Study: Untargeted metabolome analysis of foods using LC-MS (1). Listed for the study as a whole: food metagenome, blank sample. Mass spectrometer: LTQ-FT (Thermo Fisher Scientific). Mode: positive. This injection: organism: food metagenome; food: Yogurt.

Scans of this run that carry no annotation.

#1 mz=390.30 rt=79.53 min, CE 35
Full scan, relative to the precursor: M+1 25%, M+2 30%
372.312; 0.03,
359.136; 0.18,
354.849; 0.07,
341.330; 1.00

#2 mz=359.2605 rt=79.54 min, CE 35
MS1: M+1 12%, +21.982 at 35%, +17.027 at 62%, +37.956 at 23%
343.142; 0.29,
342.190; 1.00,
329.108; 0.11,
310.972; 0.18,
293.334; 0.16,
275.191; 0.21,
265.246; 0.09,
257.324; 0.06,
252.233; 0.08,
251.189; 0.16,
247.784; 0.05,
210.989; 0.06,
193.131; 0.11,
191.192; 0.06,
151.097; 0.05,
148.950; 0.06,
135.141; 0.06,
127.145; 0.05

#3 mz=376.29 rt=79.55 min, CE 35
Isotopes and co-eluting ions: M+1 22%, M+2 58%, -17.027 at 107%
360.311; 0.09,
359.157; 0.47,
356.046; 0.06,
352.202; 0.07,
346.140; 0.11,
345.055; 0.09,
343.379; 0.06,
341.174; 1.00,
327.155; 0.24,
326.152; 0.07,
320.088; 0.10,
317.042; 0.09,
312.233; 0.11,
310.309; 0.09,
255.086; 0.11,
174.872; 0.09,
154.993; 0.14,
132.834; 0.09

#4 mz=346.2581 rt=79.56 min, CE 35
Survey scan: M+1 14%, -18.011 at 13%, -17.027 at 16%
328.901; 1.00,
328.092; 0.28,
297.088; 0.14,
275.152; 0.19,
267.139; 0.11,
253.111; 0.28,
235.102; 0.22,
233.224; 0.20,
223.059; 0.18,
211.229; 0.11,
208.959; 0.13,
196.796; 0.18,
191.048; 0.61,
175.181; 0.12,
160.947; 0.07,
151.011; 0.12,
149.027; 0.09,
131.037; 0.13

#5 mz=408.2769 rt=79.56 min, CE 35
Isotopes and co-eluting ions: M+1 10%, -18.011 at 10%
391.382; 0.18,
390.405; 1.00,
372.412; 0.10,
366.949; 0.07,
361.691; 0.09,
359.198; 0.18,
338.845; 0.12,
337.066; 0.07,
323.348; 0.67,
299.146; 0.08,
279.279; 0.10,
271.283; 0.10,
257.238; 0.08,
243.079; 0.07,
236.190; 0.10,
227.238; 0.15,
218.997; 0.08,
159.008; 0.10

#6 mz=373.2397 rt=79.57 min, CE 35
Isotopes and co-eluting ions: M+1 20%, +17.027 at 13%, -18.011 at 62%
355.336; 0.38,
337.361; 0.04,
336.742; 0.04,
319.321; 0.05,
283.290; 1.00,
281.197; 0.04,
265.279; 0.07

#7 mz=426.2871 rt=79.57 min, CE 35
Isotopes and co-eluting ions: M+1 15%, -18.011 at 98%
416.822; 0.10,
411.168; 0.06,
409.292; 0.06,
408.215; 1.00,
385.221; 0.25,
362.252; 0.04,
340.158; 0.13,
337.076; 0.05,
299.033; 0.14,
237.138; 0.07,
215.000; 0.05,
188.049; 0.11,
128.938; 0.08

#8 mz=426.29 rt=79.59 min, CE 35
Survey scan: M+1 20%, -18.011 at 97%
409.470; 0.14,
408.280; 1.00,
397.866; 0.13,
392.217; 0.15,
391.002; 0.30,
383.275; 0.13,
381.916; 0.11,
363.330; 0.15,
354.240; 0.10,
349.171; 0.10,
315.271; 0.10,
299.250; 0.14,
288.847; 0.10,
287.201; 0.08,
283.278; 0.09,
270.185; 0.25,
205.233; 0.17,
136.860; 0.16

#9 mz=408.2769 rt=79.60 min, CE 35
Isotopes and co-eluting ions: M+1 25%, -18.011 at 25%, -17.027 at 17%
391.340; 0.33,
390.461; 1.00,
389.694; 0.13,
362.124; 0.12,
359.276; 0.34,
355.168; 0.11,
345.277; 0.19,
341.280; 0.30,
323.358; 0.68,
318.053; 0.22,
285.042; 0.16,
283.335; 0.13,
281.339; 0.10,
253.192; 0.16,
227.117; 0.14,
183.147; 0.16,
159.202; 0.14,
144.940; 0.14

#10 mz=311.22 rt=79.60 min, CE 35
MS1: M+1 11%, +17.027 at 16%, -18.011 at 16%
293.163; 1.00,
275.208; 0.19,
253.218; 0.05

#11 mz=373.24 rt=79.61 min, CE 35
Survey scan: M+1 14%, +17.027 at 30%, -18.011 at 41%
363.811; 0.03,
355.222; 0.42,
351.128; 0.03,
337.214; 0.09,
327.138; 0.04,
284.300; 0.28,
283.293; 1.00,
281.255; 0.14,
279.299; 0.12,
265.194; 0.09,
243.040; 0.06,
215.149; 0.05

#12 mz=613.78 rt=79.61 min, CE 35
611.886; 0.33,
604.921; 1.00,
596.324; 0.73,
595.644; 0.17,
583.671; 0.25,
555.385; 0.76,
553.433; 0.10,
551.288; 0.31,
527.009; 0.21,
493.917; 0.14,
492.311; 0.33,
488.966; 0.19,
441.215; 0.10,
406.367; 0.39,
382.253; 0.13,
299.933; 0.17,
222.162; 0.23

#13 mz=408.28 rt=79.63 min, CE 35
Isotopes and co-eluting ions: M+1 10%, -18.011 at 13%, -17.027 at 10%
402.863; 0.04,
400.243; 0.04,
391.322; 0.10,
390.418; 1.00,
377.293; 0.08,
372.933; 0.08,
361.448; 0.05,
359.156; 0.21,
355.392; 0.10,
341.292; 0.16,
337.201; 0.04,
326.993; 0.06,
323.225; 0.25,
283.009; 0.06,
265.195; 0.13,
261.278; 0.06,
193.035; 0.05,
140.950; 0.05

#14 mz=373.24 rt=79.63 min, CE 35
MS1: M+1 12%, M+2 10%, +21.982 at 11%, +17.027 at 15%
364.159; 0.03,
358.144; 0.06,
355.193; 0.83,
327.295; 0.05,
302.924; 0.05,
284.980; 0.06,
284.258; 0.15,
283.284; 1.00,
279.197; 0.26,
269.727; 0.05,
265.244; 0.09,
253.131; 0.07,
213.131; 0.04,
205.091; 0.04,
200.996; 0.03,
196.961; 0.04,
187.051; 0.09,
184.821; 0.04

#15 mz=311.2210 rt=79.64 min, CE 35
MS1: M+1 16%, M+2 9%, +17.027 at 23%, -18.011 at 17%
293.255; 1.00,
275.283; 0.14,
253.213; 0.06,
239.070; 0.03,
211.125; 0.07

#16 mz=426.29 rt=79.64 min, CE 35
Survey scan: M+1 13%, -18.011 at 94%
411.090; 0.18,
408.935; 1.00,
407.988; 0.43,
395.093; 0.33,
390.783; 0.32,
385.456; 0.28,
377.269; 0.47,
357.335; 0.51,
339.088; 0.24,
291.053; 0.27,
275.124; 0.33,
251.182; 0.20,
209.045; 0.36,
189.063; 0.17,
167.144; 0.15,
155.133; 0.34,
133.130; 0.21,
130.936; 0.18

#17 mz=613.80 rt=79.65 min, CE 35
599.628; 0.12,
597.281; 0.07,
596.237; 0.66,
595.243; 1.00,
578.217; 0.16,
568.290; 0.07,
553.278; 0.13,
524.814; 0.17,
516.958; 0.07,
494.173; 0.15,
490.443; 0.07,
473.217; 0.07,
455.049; 0.23,
432.946; 0.10,
361.335; 0.06,
351.356; 0.11,
327.750; 0.07,
307.305; 0.16

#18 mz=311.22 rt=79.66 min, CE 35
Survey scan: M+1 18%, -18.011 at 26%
301.796; 0.04,
293.164; 1.00,
275.218; 0.13,
253.094; 0.07,
251.141; 0.03,
211.225; 0.05

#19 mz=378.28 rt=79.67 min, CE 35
361.142; 1.00,
360.129; 0.97,
343.175; 0.58,
336.999; 0.21,
311.310; 0.08,
294.186; 0.15,
271.837; 0.14,
254.931; 0.08,
242.961; 0.17,
214.917; 0.27,
208.096; 0.22,
203.200; 0.13,
185.230; 0.20,
179.154; 0.27,
173.140; 0.09,
153.886; 0.10,
142.876; 0.21,
116.948; 0.09

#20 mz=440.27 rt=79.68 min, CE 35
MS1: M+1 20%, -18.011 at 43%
423.481; 0.67,
422.385; 1.00,
421.692; 0.45,
405.341; 0.20,
394.408; 0.33,
379.375; 0.40,
367.420; 0.32,
351.829; 0.22,
347.198; 0.22,
340.250; 0.44,
327.145; 0.34,
323.382; 0.19,
318.118; 0.25,
299.187; 0.21,
295.309; 0.30,
277.129; 0.38,
258.810; 0.28,
126.983; 0.24

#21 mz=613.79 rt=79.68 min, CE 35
596.135; 1.00,
595.163; 0.55,
581.787; 0.13,
568.775; 0.22,
567.310; 0.12,
552.518; 0.19,
540.573; 0.13,
525.198; 0.18,
505.462; 0.39,
495.435; 0.13,
483.586; 0.27,
471.651; 0.18,
464.197; 0.11,
433.128; 0.16,
425.229; 0.22,
423.669; 0.27,
361.316; 0.37,
287.997; 0.11

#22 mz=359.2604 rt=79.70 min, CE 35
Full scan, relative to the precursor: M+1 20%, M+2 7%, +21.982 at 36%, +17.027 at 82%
341.245; 1.00,
265.286; 0.10,
251.279; 0.25

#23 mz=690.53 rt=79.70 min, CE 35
673.276; 0.90,
671.939; 0.36,
631.589; 0.16,
630.437; 0.60,
583.189; 0.27,
567.978; 0.59,
482.835; 0.45,
423.334; 0.38,
413.478; 0.43,
354.421; 1.00,
349.244; 0.42,
279.082; 0.37,
249.944; 0.62

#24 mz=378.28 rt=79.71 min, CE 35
361.178; 0.26,
343.345; 0.60,
321.969; 1.00,
262.053; 0.32,
248.169; 0.19,
217.050; 0.19,
165.130; 0.89,
152.999; 0.63,
141.072; 0.44,
123.098; 0.68,
119.093; 0.83

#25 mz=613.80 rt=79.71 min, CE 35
596.715; 0.09,
596.043; 1.00,
574.906; 0.06,
567.719; 0.17,
560.505; 0.11,
555.653; 0.06,
553.516; 0.22,
517.711; 0.06,
495.419; 0.11,
453.491; 0.10,
450.927; 0.16,
398.487; 0.09,
395.010; 0.05,
348.899; 0.10,
331.227; 0.13,
321.078; 0.07,
260.726; 0.14,
254.305; 0.16

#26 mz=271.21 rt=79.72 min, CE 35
262.712; 0.04,
253.244; 1.00,
243.116; 0.03,
211.014; 0.05,
192.845; 0.06,
187.143; 0.05,
171.090; 0.11,
156.954; 0.05,
143.037; 0.03,
127.046; 0.04

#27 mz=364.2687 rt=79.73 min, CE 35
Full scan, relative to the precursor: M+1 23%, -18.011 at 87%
347.123; 1.00,
346.194; 0.34,
345.322; 0.33,
328.937; 0.12,
328.196; 0.52,
320.307; 0.11,
318.782; 0.08,
305.193; 0.90,
293.022; 0.10,
264.287; 0.11,
259.035; 0.09,
250.919; 0.11,
237.186; 0.12,
168.999; 0.19,
165.028; 0.11,
163.173; 0.17,
136.833; 0.09,
111.023; 0.16

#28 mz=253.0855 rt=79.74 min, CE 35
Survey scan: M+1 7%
241.157; 0.08,
239.029; 0.05,
238.181; 0.39,
235.244; 0.81,
225.228; 0.23,
217.241; 0.20,
211.003; 0.14,
207.146; 0.15,
201.153; 0.03,
197.064; 0.32,
195.014; 0.04,
193.217; 0.08,
170.867; 0.08,
169.033; 0.06,
152.029; 0.04,
150.976; 1.00,
134.930; 0.07,
111.151; 0.09

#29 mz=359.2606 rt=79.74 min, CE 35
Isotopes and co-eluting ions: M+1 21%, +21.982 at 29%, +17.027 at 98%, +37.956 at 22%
341.235; 1.00,
315.281; 0.03,
265.305; 0.08,
251.245; 0.17,
133.041; 0.05

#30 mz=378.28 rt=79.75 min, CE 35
361.014; 1.00,
360.059; 0.62,
347.264; 0.10,
345.409; 0.15,
343.098; 0.25,
332.105; 0.06,
329.098; 0.21,
299.266; 0.09,
291.216; 0.06,
213.178; 0.18,
211.243; 0.06,
198.946; 0.06,
179.092; 0.06,
174.179; 0.06,
147.171; 0.24,
141.034; 0.06,
135.167; 0.09,
120.919; 0.20
